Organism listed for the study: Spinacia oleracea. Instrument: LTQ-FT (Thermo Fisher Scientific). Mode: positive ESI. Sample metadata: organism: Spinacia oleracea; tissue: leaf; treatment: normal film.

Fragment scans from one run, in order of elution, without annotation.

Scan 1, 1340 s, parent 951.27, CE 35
M/Z        abundance
389.35     19
479.32     20
481.27     17
593.45     33
657.17     15
692.89     12
730.89     14
837.13     26
843.54     18
852.41     21
865.12     17
884.48     14
888.60     41
894.41     37
897.25     41
913.59     24
919.09     29
921.45     12
924.95     100
925.75     30
929.58     30
932.24     17

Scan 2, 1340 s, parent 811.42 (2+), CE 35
M/Z        abundance
308.20     4
666.05     26
667.05     4
680.05     69
681.01     15
722.37     9
723.16     11
727.58     6
736.54     100
737.45     18
787.75     7
788.50     9
793.48     8
994.41     5
1065.46    8
1066.50    5
1164.47    20
1165.52    15
1166.47    4
1221.50    10
1222.49    7
1223.47    3

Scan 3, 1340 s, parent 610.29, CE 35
M/Z        abundance
195.08     15
224.27     3
236.18     10
365.21     14
366.31     5
368.13     13
397.22     100
398.19     23
434.23     3
436.12     14
437.14     4
448.19     99
449.18     24
577.22     23
578.26     8
592.19     3

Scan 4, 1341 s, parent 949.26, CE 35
M/Z        abundance
309.14     31
332.08     19
345.23     44
347.14     47
348.13     15
389.18     100
478.95     52
521.22     12
522.55     16
558.61     32
609.77     26
620.42     18
657.10     37
722.77     20
769.34     13
779.34     46
784.95     27
826.81     17
873.00     12
884.54     18
893.57     15
930.66     46

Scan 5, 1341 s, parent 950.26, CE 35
M/Z        abundance
309.53     41
332.23     28
350.36     25
389.27     78
390.04     27
491.32     41
527.60     40
603.41     34
665.35     27
723.22     37
729.90     36
739.72     23
749.46     41
773.89     31
790.28     52
850.16     49
868.69     62
883.44     56
888.10     100
890.60     46
905.53     52
917.38     34

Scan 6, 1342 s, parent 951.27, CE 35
M/Z        abundance
433.37     19
481.33     17
583.29     19
586.23     21
590.62     19
618.98     55
727.46     24
735.17     17
739.47     27
795.42     39
804.83     58
822.29     38
825.24     63
838.10     33
858.06     100
862.81     58
864.41     31
866.05     24
892.55     53
893.23     41
912.22     61
919.00     63

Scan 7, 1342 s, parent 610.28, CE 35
M/Z        abundance
195.20     18
236.23     10
365.25     14
366.17     4
368.22     12
397.20     96
398.20     24
436.19     14
448.18     100
449.29     23
577.22     25
578.33     7
592.28     3

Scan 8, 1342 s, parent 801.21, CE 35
M/Z        abundance
330.02     6
345.08     100
371.28     3
494.24     42
526.76     6
637.98     4
668.92     8
706.31     4
743.63     4
760.44     10
768.44     5
769.28     5
771.22     5
781.72     4
783.19     5
783.87     4

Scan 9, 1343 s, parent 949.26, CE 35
M/Z        abundance
309.04     45
346.58     54
364.98     17
389.15     34
418.29     17
427.10     19
486.54     20
505.60     36
641.10     36
643.66     22
655.15     100
664.23     20
668.05     19
722.44     94
739.93     19
747.67     22
787.04     23
816.00     24
819.26     20
858.86     37
884.22     22
930.92     41

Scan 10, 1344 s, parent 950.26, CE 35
M/Z        abundance
321.92     37
499.12     52
576.46     52
592.97     65
625.97     32
640.07     34
700.95     52
723.40     34
724.40     32
740.67     38
750.28     51
767.13     36
774.21     31
788.27     38
792.02     48
820.64     79
850.45     86
889.37     43
890.27     40
895.86     100
922.72     46
931.79     76

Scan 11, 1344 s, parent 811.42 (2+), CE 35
M/Z        abundance
308.22     5
666.09     27
666.91     6
680.04     88
680.93     13
722.64     24
723.40     6
727.63     8
736.22     52
736.99     100
787.85     10
788.54     14
793.13     11
793.89     5
994.41     5
1065.30    10
1066.40    8
1164.51    25
1165.48    17
1166.45    6
1221.56    12
1222.47    10

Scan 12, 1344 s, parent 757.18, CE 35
M/Z        abundance
332.04     13
347.06     100
389.19     6

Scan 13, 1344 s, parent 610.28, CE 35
M/Z        abundance
174.16     3
195.13     17
224.31     3
236.28     9
365.26     15
366.33     5
368.21     12
397.25     100
398.24     25
434.23     3
436.11     14
448.21     98
449.21     22
577.23     23
578.20     8

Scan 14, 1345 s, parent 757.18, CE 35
M/Z        abundance
332.08     15
347.09     100
389.07     5
491.20     4

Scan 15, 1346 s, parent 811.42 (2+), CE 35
M/Z        abundance
666.16     22
667.00     4
679.74     27
680.46     45
681.41     4
722.68     14
723.49     4
727.56     4
736.58     100
737.44     18
787.78     8
788.62     9
793.10     5
793.92     5
994.38     4
1065.48    8
1066.51    6
1164.45    16
1165.54    14
1166.55    3
1221.51    11
1222.48    8

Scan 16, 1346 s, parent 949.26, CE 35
M/Z        abundance
347.19     100
451.05     22
453.24     29
479.10     45
563.42     23
579.55     34
592.45     44
618.90     26
655.22     24
700.65     31
722.41     22
739.08     28
786.23     24
835.98     39
851.34     22
872.49     23
887.49     68
890.02     23
917.88     39
930.30     37
931.28     45
935.25     48

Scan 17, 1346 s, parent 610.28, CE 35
M/Z        abundance
195.14     17
236.21     8
365.21     13
366.23     5
368.13     10
397.17     99
398.20     23
436.08     12
448.21     100
449.15     23
577.22     24
578.26     9
592.17     3

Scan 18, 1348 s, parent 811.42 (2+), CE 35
M/Z        abundance
308.16     4
666.09     20
667.07     4
680.09     61
680.96     10
722.62     16
723.53     4
727.67     6
736.60     100
737.41     17
787.77     8
788.56     11
793.66     8
994.39     5
995.41     3
1065.43    10
1066.44    7
1164.46    17
1165.51    15
1166.49    5
1221.57    9
1222.52    8

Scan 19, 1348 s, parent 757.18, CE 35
M/Z        abundance
331.60     4
332.21     18
347.12     100
389.13     3
491.02     3
738.96     5

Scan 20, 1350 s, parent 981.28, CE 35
M/Z        abundance
304.07     12
340.26     17
346.12     9
359.07     34
373.30     38
390.21     21
479.18     18
564.50     72
651.12     60
652.66     100
657.22     7
688.92     16
730.81     52
743.24     18
775.35     32
792.04     28
794.47     53
828.45     69
919.04     19
927.21     28

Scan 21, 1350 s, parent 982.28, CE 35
M/Z        abundance
316.00     51
348.39     63
359.30     47
360.02     29
480.31     21
545.29     27
584.46     32
592.67     42
628.16     65
639.29     54
650.99     27
657.18     27
733.71     27
740.06     26
820.11     25
828.57     79
849.72     26
894.03     36
906.48     22
932.42     41
950.12     100
963.89     40

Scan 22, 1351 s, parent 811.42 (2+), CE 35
M/Z        abundance
666.09     20
666.99     6
680.04     69
680.92     16
722.66     17
723.53     5
727.60     7
736.57     100
737.45     17
787.74     9
788.54     9
793.15     6
794.00     7
994.31     4
1065.40    9
1066.42    8
1164.46    20
1165.48    20
1166.58    5
1221.49    10
1222.49    7
1223.46    4

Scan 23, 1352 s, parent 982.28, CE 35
M/Z        abundance
346.28     36
415.47     34
440.41     31
457.45     75
490.55     75
494.42     30
631.71     49
641.39     82
642.59     56
645.37     24
646.05     31
716.28     33
820.26     24
828.00     36
866.20     51
877.89     41
880.76     37
932.11     52
933.02     41
945.52     53
960.01     100
963.65     44

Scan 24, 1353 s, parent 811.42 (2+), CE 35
M/Z        abundance
308.16     5
666.08     42
666.88     7
679.78     53
680.44     80
722.62     30
723.53     7
727.60     9
736.32     91
736.97     100
787.72     15
788.51     17
793.05     11
793.87     6
994.43     9
1065.38    14
1066.37    11
1164.45    34
1165.47    23
1166.46    8
1221.43    17
1222.47    15

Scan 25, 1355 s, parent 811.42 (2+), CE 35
M/Z        abundance
308.29     4
666.03     24
666.98     3
680.00     68
680.90     14
722.32     9
723.02     10
727.56     6
736.56     100
737.44     16
787.74     8
788.53     10
793.11     8
794.03     5
994.32     5
1065.42    9
1066.44    6
1164.42    20
1165.55    13
1166.48    4
1221.50    10
1222.48    9

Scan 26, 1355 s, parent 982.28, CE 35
M/Z        abundance
339.06     25
397.38     12
414.99     15
416.23     17
468.19     28
480.13     12
538.37     28
567.47     28
596.05     21
623.59     14
641.25     86
677.14     30
770.12     22
797.21     34
806.24     25
819.91     100
873.42     22
884.02     49
916.70     52
946.38     11
950.24     17
953.66     28

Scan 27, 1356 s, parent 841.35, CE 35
M/Z        abundance
315.18     4
401.11     5
464.19     11
490.24     11
522.22     10
603.23     6
611.27     5
626.21     26
629.08     11
643.22     3
647.16     55
652.22     40
670.01     7
679.25     25
684.20     35
791.23     14
809.15     100

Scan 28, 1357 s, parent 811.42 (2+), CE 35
M/Z        abundance
666.06     30
666.92     7
679.78     37
680.50     79
722.65     26
723.37     5
727.76     11
736.27     61
736.97     100
788.11     21
793.09     7
793.97     7
994.39     6
995.46     6
1065.34    9
1066.45    11
1164.41    23
1165.45    23
1166.47    7
1221.55    14
1222.47    14
1223.60    6

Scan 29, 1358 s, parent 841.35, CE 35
M/Z        abundance
315.26     3
401.17     5
464.20     11
490.18     10
508.23     3
522.16     9
603.21     6
611.23     5
626.23     28
629.08     10
643.30     4
647.20     57
652.21     40
670.01     8
679.15     26
684.15     29
791.25     14
809.17     100

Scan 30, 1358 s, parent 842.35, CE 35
M/Z        abundance
401.24     7
464.16     12
490.16     10
522.11     10
603.16     7
611.19     5
626.21     28
627.33     7
629.15     11
643.14     5
647.15     59
648.24     18
652.16     41
653.16     10
669.95     6
679.14     31
680.13     7
684.14     37
685.21     8
791.15     12
809.13     100
810.19     27

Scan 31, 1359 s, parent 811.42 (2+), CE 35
M/Z        abundance
308.20     5
665.79     14
666.49     17
680.08     87
680.97     18
722.27     12
722.99     15
728.45     6
736.28     67
736.99     100
788.07     20
789.01     5
793.54     12
994.53     4
995.51     4
1065.41    13
1066.50    8
1164.41    26
1165.50    20
1166.43    7
1221.48    13
1222.46    12

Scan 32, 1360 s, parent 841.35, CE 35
M/Z        abundance
401.21     8
464.16     16
490.10     12
522.18     10
603.23     5
611.14     6
626.25     26
629.10     9
643.19     5
647.22     58
652.17     45
669.94     6
678.62     4
679.24     24
684.15     36
791.23     13
809.12     100

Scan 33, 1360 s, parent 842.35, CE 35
M/Z        abundance
315.16     4
401.21     6
464.18     10
490.19     10
522.16     10
603.17     5
611.18     5
626.21     29
627.25     4
629.15     13
643.12     5
647.14     63
648.17     11
652.19     46
653.22     7
669.99     8
679.13     33
684.15     34
685.15     5
791.19     12
809.17     100
810.29     16

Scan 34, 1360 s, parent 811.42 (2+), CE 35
M/Z        abundance
308.26     3
665.84     16
666.50     10
680.00     71
680.91     15
722.47     16
723.40     4
727.63     4
736.56     100
737.46     18
788.04     15
788.86     5
793.15     9
994.34     7
995.45     4
1065.38    11
1066.40    7
1164.51    21
1165.47    15
1166.54    4
1221.47    9
1222.44    8

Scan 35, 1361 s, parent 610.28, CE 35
M/Z        abundance
174.25     3
195.20     16
224.26     3
236.14     8
365.19     14
366.24     4
368.14     13
397.20     100
398.18     24
436.10     15
448.16     94
449.19     23
577.24     23
578.22     10
591.21     3

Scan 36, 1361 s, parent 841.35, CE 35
M/Z        abundance
315.23     4
337.11     3
401.15     6
464.15     11
490.23     12
522.11     11
603.17     7
611.16     7
626.21     33
629.09     10
643.06     6
647.16     68
652.15     45
670.05     7
679.12     29
684.10     33
773.20     3
791.23     17
804.94     3
808.63     12
809.25     100

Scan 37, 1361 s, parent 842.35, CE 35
M/Z        abundance
401.11     7
464.27     9
490.16     10
522.18     9
603.20     7
611.22     5
626.26     30
627.28     4
629.13     10
643.17     6
647.21     62
648.23     10
652.13     41
653.11     6
669.99     7
679.15     32
680.15     4
684.12     35
685.21     4
791.16     12
809.13     100
810.14     15

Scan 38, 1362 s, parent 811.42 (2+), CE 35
M/Z        abundance
308.28     3
666.05     24
666.88     4
680.05     67
680.93     10
722.61     19
723.38     4
727.66     6
736.62     100
737.49     18
788.09     15
788.83     4
793.15     8
794.11     4
994.32     5
1065.36    10
1066.40    6
1164.48    21
1165.49    14
1166.45    5
1221.51    9
1222.51    7

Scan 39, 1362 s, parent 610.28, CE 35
M/Z        abundance
174.13     3
195.12     17
236.17     9
365.26     15
366.28     5
368.13     12
369.26     3
397.21     95
398.19     25
436.22     13
448.21     100
449.27     23
577.23     21
578.25     9

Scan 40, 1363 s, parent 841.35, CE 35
M/Z        abundance
401.10     4
464.22     11
490.14     12
522.21     10
603.21     6
611.23     5
626.25     26
629.17     11
643.15     5
647.15     61
652.21     43
669.95     8
679.08     28
684.25     31
773.14     3
791.19     12
809.12     100

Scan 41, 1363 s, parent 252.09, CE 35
M/Z        abundance
206.11     100
233.95     100

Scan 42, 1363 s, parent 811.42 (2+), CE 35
M/Z        abundance
666.09     23
666.91     4
680.09     66
680.97     11
722.36     10
723.11     11
727.70     4
728.54     3
736.57     100
737.45     19
787.82     9
788.51     11
793.07     7
793.92     5
994.49     4
1065.43    9
1066.51    6
1164.39    19
1165.49    14
1166.48    4
1221.54    10
1222.53    7

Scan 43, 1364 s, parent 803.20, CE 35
M/Z        abundance
290.96     8
309.17     37
317.98     27
333.11     100
347.03     3
495.19     14
641.03     3
658.98     4
672.73     7
680.47     7
714.38     6
715.37     7
720.18     3
723.32     3
728.22     9
729.19     9
736.60     11
737.41     9
771.26     4
784.40     8
785.25     4
788.98     8

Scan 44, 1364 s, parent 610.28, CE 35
M/Z        abundance
174.25     3
195.18     16
236.22     9
365.24     13
366.22     5
368.16     10
397.20     97
398.21     22
434.22     3
436.16     14
448.19     100
449.20     21
577.22     26
578.35     8
592.26     3

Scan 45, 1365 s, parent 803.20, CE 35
M/Z        abundance
308.20     6
309.17     28
318.10     12
333.10     100
490.57     5
495.05     13
657.80     6
729.38     4
737.35     3

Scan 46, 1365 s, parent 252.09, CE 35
M/Z        abundance
206.10     100
233.96     98

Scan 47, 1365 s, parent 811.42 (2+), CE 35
M/Z        abundance
308.24     5
666.07     29
666.97     6
680.02     100
680.96     13
722.61     27
723.56     5
727.99     5
736.33     73
737.02     75
788.08     21
789.10     5
793.05     9
794.07     5
994.37     7
1065.39    12
1066.43    8
1164.50    23
1165.48    16
1166.42    7
1221.47    16
1222.51    11

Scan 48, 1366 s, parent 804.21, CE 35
M/Z        abundance
290.08     16
309.28     30
309.98     30
318.13     16
333.12     92
334.17     48
344.21     15
495.13     19
497.26     24
618.77     16
632.25     24
641.96     34
673.06     94
715.33     20
723.76     19
729.67     100
743.10     20
745.26     15
756.47     43
781.09     32
781.81     20
785.41     45

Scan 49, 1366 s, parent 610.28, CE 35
M/Z        abundance
174.12     4
195.13     18
224.08     4
236.18     9
365.15     14
366.24     6
368.07     12
397.21     94
398.20     21
436.16     12
448.17     100
449.30     20
577.18     21
578.23     7

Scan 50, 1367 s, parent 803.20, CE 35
M/Z        abundance
301.18     4
309.12     32
318.07     24
333.08     100
495.11     17
658.76     5
680.25     6
715.31     4
728.57     4
729.35     5
736.67     3
737.41     5
752.29     5

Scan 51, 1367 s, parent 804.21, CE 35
M/Z        abundance
309.39     34
318.94     12
333.20     66
334.08     12
497.31     13
538.13     12
554.49     14
558.61     17
587.51     16
591.35     20
659.19     45
664.40     14
672.56     38
673.38     23
720.14     17
729.40     100
730.54     17
738.01     19
780.25     20
781.34     19
786.49     16
788.12     17

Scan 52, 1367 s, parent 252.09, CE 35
M/Z        abundance
206.10     100
233.92     93

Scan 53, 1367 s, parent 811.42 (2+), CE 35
M/Z        abundance
666.06     24
666.94     4
680.03     68
680.94     11
722.54     14
723.48     5
727.69     5
736.55     100
737.47     17
787.80     9
788.56     8
793.00     6
794.02     4
994.42     6
995.50     3
1065.38    9
1066.41    6
1164.46    19
1165.48    15
1166.55    4
1221.43    9
1222.46    9

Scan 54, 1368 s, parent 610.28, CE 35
M/Z        abundance
174.14     3
195.06     17
236.14     9
365.22     13
366.32     5
368.21     13
397.24     100
398.25     23
436.05     14
448.18     93
449.21     22
577.23     23
578.28     8

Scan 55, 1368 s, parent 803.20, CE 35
M/Z        abundance
309.09     25
317.08     6
318.16     13
333.18     100
375.29     3
495.04     12
496.26     9
715.55     4
728.88     5
729.62     3
737.09     3

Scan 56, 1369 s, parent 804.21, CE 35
M/Z        abundance
292.09     9
308.80     44
318.09     16
319.04     14
333.16     100
334.14     31
376.36     13
495.16     14
496.11     34
497.23     17
642.22     16
658.92     11
673.63     15
696.11     14
715.25     17
728.50     22
729.54     58
737.96     11
785.90     20
786.75     15
788.58     9
790.58     13

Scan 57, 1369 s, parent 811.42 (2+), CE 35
M/Z        abundance
666.05     29
666.86     7
680.09     91
680.96     17
722.63     25
723.47     8
727.97     12
736.34     69
736.98     100
787.83     12
788.54     18
792.82     5
793.63     10
994.42     6
995.43     5
1065.42    11
1066.46    10
1164.45    25
1165.54    23
1166.58    10
1221.54    13
1222.49    13

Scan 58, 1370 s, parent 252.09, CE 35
M/Z        abundance
206.07     100
233.90     98

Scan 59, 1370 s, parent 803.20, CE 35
M/Z        abundance
308.41     4
309.27     14
317.15     4
318.11     22
333.19     100
494.98     11
496.14     8
658.81     4
666.06     6
672.73     4
680.68     11
723.65     4
728.22     8
729.19     9
736.62     8
737.39     9

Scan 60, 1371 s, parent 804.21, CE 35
M/Z        abundance
290.30     9
308.19     8
309.21     9
310.12     13
318.27     21
319.22     14
333.11     100
334.17     43
495.40     12
496.21     39
497.18     27
591.48     19
672.76     15
673.69     14
689.28     14
729.42     70
730.29     9
737.89     14
769.99     18
771.89     8
786.00     17
787.90     12

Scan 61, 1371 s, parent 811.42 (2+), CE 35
M/Z        abundance
308.25     5
666.09     30
666.96     6
679.74     39
680.49     55
722.35     11
722.98     14
727.71     7
736.24     56
736.96     100
788.11     25
788.97     4
793.43     13
994.38     6
1065.42    10
1066.39    8
1164.45    25
1165.43    21
1166.48    7
1221.50    14
1222.55    10
1223.43    4

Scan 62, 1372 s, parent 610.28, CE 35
M/Z        abundance
195.10     19
224.20     3
236.11     10
348.26     3
365.25     16
366.20     5
368.21     11
397.24     98
398.21     25
434.12     3
436.11     13
448.21     100
449.20     24
577.23     25
578.32     8
592.19     4

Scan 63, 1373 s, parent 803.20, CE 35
M/Z        abundance
291.22     3
309.13     16
318.16     15
333.13     100
495.09     6
496.23     7
672.70     7
680.79     7
736.61     3
737.34     5
